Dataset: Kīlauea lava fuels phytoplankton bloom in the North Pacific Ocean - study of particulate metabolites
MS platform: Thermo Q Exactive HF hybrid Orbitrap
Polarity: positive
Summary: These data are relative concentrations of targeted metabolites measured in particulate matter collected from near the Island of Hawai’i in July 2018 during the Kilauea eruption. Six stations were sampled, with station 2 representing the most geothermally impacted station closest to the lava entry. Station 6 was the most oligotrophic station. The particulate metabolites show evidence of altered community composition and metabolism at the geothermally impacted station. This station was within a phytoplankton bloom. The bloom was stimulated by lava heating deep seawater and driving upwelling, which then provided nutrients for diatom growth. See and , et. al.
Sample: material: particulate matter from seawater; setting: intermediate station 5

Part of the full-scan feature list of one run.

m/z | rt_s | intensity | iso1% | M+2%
292.863 | 48 | 1.3e5 | - | -
129.052 | 49 | 4.5e5 | - | -
130.098 | 49 | 5.4e5 | - | -
213.036 | 49 | 2.0e5 | - | -
97.065 | 49 | 1.7e5 | - | -
210.913 | 49 | 1.3e5 | - | -
168.102 | 49 | 2.9e5 | - | -
271.129 | 49 | 2.3e5 | - | -
192.160 | 49 | 2.1e5 | - | -
108.045 | 49 | 1.7e5 | - | -
268.872 | 50 | 7.4e5 | - | -
270.869 | 50 | 3.7e5 | - | -
306.852 | 50 | 2.6e5 | - | -
236.998 | 50 | 1.7e5 | - | -
297.933 | 50 | 1.5e5 | - | -
253.938 | 50 | 1.3e5 | - | -
168.088 | 50 | 1.3e5 | - | -
338.959 | 50 | 1.2e5 | - | -
372.824 | 50 | 1.2e5 | - | -
315.944 | 50 | 1.2e5 | - | -
402.764 | 50 | 1.1e5 | - | -
400.767 | 50 | 1.1e5 | - | -
238.067 | 50 | 8.8e4 | - | -
251.940 | 50 | 8.1e5 | - | -
228.924 | 50 | 6.8e5 | - | -
284.850 | 50 | 2.2e5 | - | -
177.131 | 50 | 1.9e5 | - | -
352.845 | 50 | 1.8e5 | - | -
364.811 | 50 | 1.5e5 | - | -
262.916 | 50 | 1.1e5 | - | -
162.015 | 50 | 1.0e5 | - | -
122.060 | 50 | 3.0e5 | - | -
115.076 | 50 | 1.5e5 | - | -
174.995 | 50 | 1.2e5 | - | -
163.019 | 50 | 1.1e5 | - | -
222.920 | 50 | 9.8e4 | - | -
144.605 | 51 | 1.5e5 | - | -
145.050 | 51 | 1.2e5 | - | -
181.072 | 51 | 1.0e5 | - | -
104.031 | 51 | 1.0e5 | - | -
120.023 | 51 | 1.0e5 | - | -
226.951 | 51 | 9.7e4 | - | -
207.069 | 51 | 6.8e5 | - | -
168.096 | 51 | 4.5e5 | - | -
99.056 | 51 | 2.7e5 | - | -
230.922 | 51 | 1.0e5 | - | -
193.974 | 51 | 9.6e4 | - | -
229.958 | 51 | 4.4e5 | - | -
150.077 | 51 | 3.1e5 | - | -
313.910 | 51 | 1.7e5 | - | -
175.119 | 51 | 1.7e5 | - | -
185.042 | 51 | 7.1e4 | - | -
94.547 | 51 | 6.8e5 | - | -
245.150 | 51 | 4.3e5 | - | -
405.978 | 51 | 1.2e5 | - | -
330.863 | 51 | 1.1e5 | - | -
157.122 | 51 | 8.5e4 | - | -
290.061 | 52 | 7.3e5 | - | -
348.020 | 52 | 3.0e5 | - | -
314.072 | 52 | 2.1e5 | - | -
196.097 | 52 | 1.9e5 | - | -
326.038 | 52 | 1.6e5 | - | -
388.029 | 52 | 1.5e5 | - | -
215.089 | 52 | 1.3e5 | - | -
410.011 | 52 | 1.2e5 | - | -
420.832 | 52 | 8.4e4 | - | -
113.096 | 52 | 7.9e4 | - | -
212.074 | 52 | 6.1e5 | - | -
205.089 | 52 | 4.5e5 | - | -
177.058 | 52 | 3.9e5 | - | -
226.891 | 52 | 2.3e5 | - | -
250.080 | 52 | 2.2e5 | - | -
129.091 | 52 | 1.7e5 | - | -
120.024 | 52 | 1.5e5 | - | -
216.094 | 52 | 1.3e5 | - | -
144.934 | 52 | 1.1e5 | - | -
125.079 | 52 | 4.6e5 | - | -
194.089 | 52 | 3.8e5 | - | -
284.870 | 52 | 2.9e5 | - | -
228.098 | 52 | 2.4e5 | - | -
234.097 | 52 | 2.2e5 | - | -
97.084 | 52 | 2.1e5 | - | -
165.089 | 52 | 8.8e4 | - | -
252.046 | 52 | 7.5e4 | - | -
101.004 | 53 | 7.0e5 | - | -
332.075 | 53 | 4.9e5 | - | -
102.971 | 53 | 4.6e5 | - | -
99.044 | 53 | 3.6e5 | - | -
113.060 | 53 | 3.4e5 | - | -
105.004 | 53 | 2.9e5 | - | -
232.118 | 53 | 2.2e5 | - | -
120.981 | 53 | 2.0e5 | - | -
162.007 | 53 | 1.7e5 | - | -
102.128 | 53 | 1.5e5 | - | -
125.060 | 53 | 1.4e5 | - | -
269.161 | 53 | 1.2e5 | - | -
197.992 | 53 | 1.2e5 | - | -
179.981 | 53 | 9.1e4 | - | -
172.133 | 53 | 8.6e5 | - | -
348.070 | 53 | 6.7e5 | - | -
491.224 | 53 | 5.5e5 | - | -
370.052 | 53 | 3.5e5 | - | -
219.134 | 53 | 1.7e5 | - | -
169.097 | 53 | 1.6e5 | - | -
365.301 | 53 | 1.5e5 | - | -
123.048 | 53 | 1.4e5 | - | -
97.029 | 53 | 9.8e4 | - | -
111.044 | 53 | 9.7e4 | - | -
204.079 | 53 | 8.6e5 | - | -
182.118 | 53 | 7.8e5 | - | -
202.107 | 53 | 7.0e5 | - | -
184.133 | 53 | 6.6e5 | - | -
192.079 | 53 | 4.3e5 | - | -
126.066 | 53 | 4.2e5 | - | -
345.046 | 53 | 3.9e5 | - | -
158.154 | 53 | 3.6e5 | - | -
260.197 | 53 | 3.3e5 | - | -
173.100 | 53 | 2.8e5 | - | -
206.076 | 53 | 2.6e5 | - | -
183.154 | 53 | 2.2e5 | - | -
212.128 | 53 | 2.2e5 | - | -
317.134 | 53 | 1.8e5 | - | -
127.076 | 53 | 1.7e5 | - | -
107.086 | 53 | 9.3e4 | - | -
183.076 | 54 | 7.3e5 | - | -
139.050 | 54 | 6.5e5 | - | -
373.098 | 54 | 6.4e5 | - | -
101.060 | 54 | 5.5e5 | - | -
163.079 | 54 | 4.7e5 | - | -
259.165 | 54 | 3.4e5 | - | -
406.153 | 54 | 2.8e5 | - | -
489.190 | 54 | 2.7e5 | - | -
180.136 | 54 | 2.7e5 | - | -
213.123 | 54 | 2.0e5 | - | -
258.145 | 54 | 1.8e5 | - | -
255.218 | 54 | 1.6e5 | - | -
392.130 | 54 | 1.4e5 | - | -
102.055 | 54 | 8.8e4 | - | -
202.180 | 54 | 7.3e5 | - | -
209.045 | 54 | 7.0e5 | - | -
137.059 | 54 | 6.4e5 | - | -
127.033 | 54 | 4.6e5 | - | -
250.600 | 54 | 4.3e5 | - | -
308.954 | 54 | 3.9e5 | - | -
218.139 | 54 | 3.3e5 | - | -
159.065 | 54 | 2.2e5 | - | -
224.982 | 54 | 2.1e5 | - | -
119.036 | 54 | 1.9e5 | - | -
273.144 | 54 | 1.9e5 | - | -
465.122 | 54 | 1.6e5 | - | -
286.972 | 54 | 1.5e5 | - | -
141.091 | 54 | 1.5e5 | - | -
248.961 | 54 | 1.5e5 | - | -
500.193 | 54 | 1.3e5 | - | -
304.922 | 54 | 1.3e5 | - | -
229.032 | 54 | 1.2e5 | - | -
306.919 | 54 | 1.0e5 | - | -
110.060 | 54 | 8.8e4 | - | -
241.029 | 54 | 8.2e4 | - | -
376.929 | 54 | 7.5e4 | - | -
186.055 | 54 | 8.3e5 | 11 | 14
191.034 | 54 | 5.9e5 | - | -
244.014 | 54 | 5.0e5 | - | -
246.963 | 54 | 4.8e5 | - | -
287.111 | 54 | 4.0e5 | - | -
184.980 | 54 | 3.6e5 | - | -
243.059 | 54 | 3.2e5 | - | -
233.150 | 54 | 3.1e5 | - | -
223.056 | 54 | 2.6e5 | - | -
246.011 | 54 | 2.4e5 | - | -
330.936 | 54 | 2.3e5 | - | -
179.016 | 54 | 2.2e5 | - | -
200.040 | 54 | 2.2e5 | - | -
306.004 | 54 | 2.1e5 | - | -
267.080 | 54 | 2.1e5 | - | -
260.946 | 54 | 1.9e5 | - | -
220.043 | 54 | 1.9e5 | - | -
187.009 | 54 | 1.7e5 | - | -
311.057 | 54 | 1.7e5 | - | -
228.035 | 54 | 1.7e5 | - | -
125.553 | 54 | 1.5e5 | - | -
282.928 | 54 | 1.5e5 | - | -
230.093 | 54 | 1.5e5 | - | -
180.070 | 54 | 1.4e5 | - | -
230.139 | 54 | 1.4e5 | - | -
222.032 | 54 | 1.4e5 | - | -
254.042 | 54 | 1.3e5 | - | -
262.943 | 54 | 1.3e5 | - | -
259.991 | 54 | 1.3e5 | - | -
185.049 | 54 | 1.3e5 | - | -
231.027 | 54 | 1.3e5 | - | -
116.053 | 54 | 1.3e5 | - | -
114.045 | 54 | 1.2e5 | - | -
242.938 | 54 | 1.2e5 | - | -
228.993 | 54 | 1.2e5 | - | -
354.947 | 54 | 1.2e5 | - | -
187.056 | 54 | 1.0e5 | - | -
327.986 | 54 | 1.0e5 | - | -
122.033 | 54 | 9.2e4 | - | -
157.122 | 54 | 9.2e4 | - | -
321.982 | 54 | 9.2e4 | - | -
190.013 | 55 | 6.6e5 | - | -
325.088 | 55 | 5.0e5 | - | -
162.998 | 55 | 3.5e5 | - | -
247.129 | 55 | 3.4e5 | - | -
295.121 | 55 | 2.8e5 | - | -
186.099 | 55 | 2.7e5 | - | -
198.007 | 55 | 2.2e5 | - | -
205.019 | 55 | 1.7e5 | - | -
246.145 | 55 | 1.5e5 | - | -
239.034 | 55 | 1.4e5 | - | -
140.068 | 55 | 1.0e5 | - | -
304.929 | 55 | 1.0e5 | - | -
196.021 | 55 | 8.5e5 | - | -
151.097 | 55 | 8.2e5 | - | -
169.036 | 55 | 7.5e5 | - | -
153.041 | 55 | 5.6e5 | - | -
135.030 | 55 | 3.0e5 | - | -
196.154 | 55 | 2.8e5 | - | -
168.123 | 55 | 2.5e5 | - | -
260.113 | 55 | 2.1e5 | - | -
110.035 | 55 | 1.9e5 | - | -
220.031 | 55 | 1.7e5 | - | -
113.035 | 55 | 1.6e5 | - | -
236.009 | 55 | 1.5e5 | - | -
227.139 | 55 | 1.5e5 | - | -
175.036 | 55 | 1.5e5 | - | -
267.961 | 55 | 1.1e5 | - | -
241.155 | 55 | 9.9e4 | - | -
126.041 | 55 | 9.6e4 | - | -
130.086 | 55 | 9.4e4 | - | -
171.063 | 55 | 9.4e4 | - | -
239.989 | 55 | 9.3e4 | - | -
251.029 | 55 | 8.3e4 | - | -
155.107 | 55 | 8.0e4 | - | -
260.160 | 55 | 4.2e5 | - | -
250.111 | 55 | 2.0e5 | - | -
160.170 | 55 | 1.4e5 | - | -
110.522 | 55 | 1.2e5 | - | -
224.078 | 55 | 9.6e4 | - | -
140.534 | 55 | 9.0e4 | - | -
114.498 | 55 | 8.4e4 | - | -
192.881 | 55 | 7.9e4 | - | -
108.081 | 55 | 6.5e4 | - | -
307.126 | 56 | 4.9e5 | - | -
288.203 | 56 | 3.5e5 | - | -
262.888 | 56 | 2.8e5 | - | -
122.060 | 56 | 2.5e5 | - | -
286.141 | 56 | 1.6e5 | - | -
186.149 | 56 | 1.2e5 | - | -
103.051 | 56 | 1.0e5 | - | -
171.008 | 56 | 9.3e4 | - | -
275.853 | 56 | 9.0e4 | - | -
253.056 | 56 | 8.8e4 | - | -
309.939 | 56 | 8.7e4 | - | -
248.807 | 56 | 8.7e4 | - | -
193.974 | 56 | 8.2e4 | - | -
212.053 | 56 | 8.1e4 | - | -
239.917 | 56 | 7.4e4 | - | -
326.831 | 56 | 7.3e4 | - | -
109.065 | 56 | 6.8e4 | - | -
312.782 | 56 | 6.8e4 | - | -
262.050 | 56 | 2.9e5 | - | -
223.097 | 56 | 1.3e5 | - | -
139.112 | 56 | 1.2e5 | - | -
297.933 | 56 | 1.1e5 | - | -
163.019 | 56 | 9.9e4 | - | -
125.045 | 56 | 8.8e4 | - | -
255.987 | 56 | 8.3e4 | - | -
145.000 | 56 | 7.5e4 | - | -
213.077 | 56 | 7.3e4 | - | -
249.946 | 56 | 7.2e4 | - | -
217.989 | 56 | 7.2e4 | - | -
142.010 | 56 | 6.7e4 | - | -
294.885 | 56 | 6.6e4 | - | -
273.856 | 56 | 6.2e4 | - | -
159.499 | 56 | 6.0e4 | - | -
200.859 | 56 | 5.5e4 | - | -
168.565 | 56 | 3.8e5 | - | -
181.072 | 56 | 1.0e5 | - | -
198.149 | 56 | 9.5e4 | - | -
157.047 | 56 | 7.9e4 | - | -
338.857 | 56 | 7.8e4 | - | -
186.028 | 56 | 7.4e4 | - | -
127.112 | 56 | 7.3e4 | - | -
394.818 | 56 | 6.6e4 | - | -
238.067 | 56 | 5.7e4 | - | -
450.139 | 56 | 4.3e5 | 22 | 27
221.008 | 56 | 3.0e5 | - | -
438.160 | 56 | 2.9e5 | - | -
323.091 | 56 | 1.5e5 | - | -
203.998 | 56 | 1.0e5 | - | -
494.089 | 56 | 9.7e4 | - | -
330.863 | 56 | 9.3e4 | - | -
272.961 | 56 | 9.2e4 | - | -
315.944 | 56 | 8.2e4 | - | -
184.899 | 56 | 7.7e4 | - | -
152.983 | 56 | 7.0e4 | - | -
364.811 | 56 | 6.8e4 | - | -
229.925 | 56 | 6.2e4 | - | -
386.786 | 56 | 6.1e4 | - | -
229.938 | 56 | 5.5e4 | - | -
436.144 | 57 | 1.3e5 | - | -
180.575 | 57 | 1.0e5 | - | -
222.920 | 57 | 9.9e4 | - | -
195.024 | 57 | 9.1e4 | - | -
496.086 | 57 | 8.5e4 | - | -
293.961 | 57 | 7.4e4 | - | -
216.940 | 57 | 7.0e4 | - | -
147.990 | 57 | 6.4e4 | - | -
94.546 | 57 | 5.2e5 | - | -
414.162 | 57 | 2.7e5 | - | -
189.123 | 57 | 2.6e5 | - | -
238.093 | 57 | 2.4e5 | - | -
332.955 | 57 | 1.4e5 | - | -
233.872 | 57 | 8.8e4 | - | -
154.013 | 57 | 8.3e4 | - | -
193.066 | 57 | 8.1e4 | - | -
160.023 | 57 | 6.8e4 | - | -
317.182 | 57 | 6.8e4 | - | -
167.068 | 57 | 6.1e4 | - | -
208.859 | 57 | 5.8e4 | - | -
144.138 | 57 | 5.3e4 | - | -
244.024 | 57 | 3.2e5 | - | -
233.124 | 57 | 2.3e5 | - | -
316.978 | 57 | 1.9e5 | - | -
279.090 | 57 | 1.7e5 | - | -
219.929 | 57 | 6.5e4 | - | -
473.213 | 57 | 6.2e4 | - | -
174.527 | 57 | 6.2e4 | - | -
310.862 | 57 | 5.4e4 | - | -
245.936 | 58 | 2.5e5 | - | -
197.122 | 58 | 2.4e5 | - | -
228.080 | 58 | 1.9e5 | - | -
317.134 | 58 | 1.2e5 | - | -
191.927 | 58 | 7.1e4 | - | -
117.960 | 58 | 5.2e4 | - | -
202.997 | 58 | 7.3e5 | - | -
203.139 | 58 | 3.6e5 | - | -
240.109 | 58 | 1.5e5 | - | -
198.062 | 58 | 1.1e5 | - | -
148.073 | 58 | 1.0e5 | - | -
301.139 | 58 | 8.8e4 | - | -
155.993 | 58 | 7.0e4 | - | -
152.947 | 58 | 5.9e4 | - | -
98.060 | 58 | 5.9e4 | - | -
119.049 | 58 | 4.8e5 | - | -
147.044 | 58 | 4.0e5 | - | -
91.055 | 58 | 2.8e5 | - | -
266.034 | 58 | 1.4e5 | - | -
129.979 | 58 | 1.2e5 | - | -
182.590 | 58 | 9.6e4 | - | -
250.056 | 58 | 9.5e4 | - | -
121.065 | 58 | 9.0e4 | - | -
328.828 | 58 | 5.4e4 | - | -
182.515 | 58 | 5.3e4 | - | -
226.045 | 59 | 2.2e5 | - | -
166.072 | 59 | 1.2e5 | - | -
204.995 | 59 | 1.1e5 | - | -
168.025 | 59 | 6.5e4 | - | -
113.108 | 59 | 6.2e4 | - | -
226.951 | 59 | 5.6e4 | - | -
239.967 | 59 | 5.5e4 | - | -
160.982 | 59 | 8.6e4 | - | -
162.002 | 59 | 7.6e4 | - | -
262.913 | 59 | 6.6e4 | - | -
229.155 | 59 | 6.3e4 | - | -
179.068 | 59 | 5.5e4 | - | -
112.076 | 59 | 5.3e4 | - | -
143.068 | 59 | 2.6e5 | - | -
122.060 | 59 | 2.2e5 | - | -
194.139 | 59 | 1.0e5 | - | -
235.907 | 59 | 1.0e5 | - | -
379.148 | 59 | 9.6e4 | - | -
220.934 | 59 | 7.7e4 | - | -
329.171 | 59 | 7.6e4 | - | -
186.149 | 59 | 6.4e4 | - | -
177.051 | 59 | 6.3e4 | - | -
303.902 | 59 | 6.0e4 | - | -
161.597 | 60 | 7.0e4 | - | -
94.546 | 60 | 5.0e5 | - | -
261.145 | 60 | 2.3e5 | - | -
257.977 | 60 | 7.7e4 | - | -
174.149 | 60 | 7.3e4 | - | -
170.961 | 60 | 6.4e4 | - | -
124.087 | 60 | 4.6e4 | - | -
218.975 | 61 | 3.6e5 | - | -
186.112 | 61 | 9.9e4 | - | -
338.182 | 61 | 7.9e4 | - | -
286.949 | 61 | 5.4e4 | - | -
175.079 | 61 | 6.3e5 | - | -
139.050 | 61 | 5.7e5 | - | -
282.095 | 61 | 5.5e5 | - | -
294.074 | 61 | 1.5e5 | - | -
569.282 | 61 | 1.1e5 | - | -
338.023 | 61 | 1.0e5 | - | -
214.943 | 61 | 9.8e4 | - | -
180.575 | 61 | 9.7e4 | - | -
94.547 | 61 | 3.2e5 | - | -
95.546 | 61 | 1.1e5 | - | -
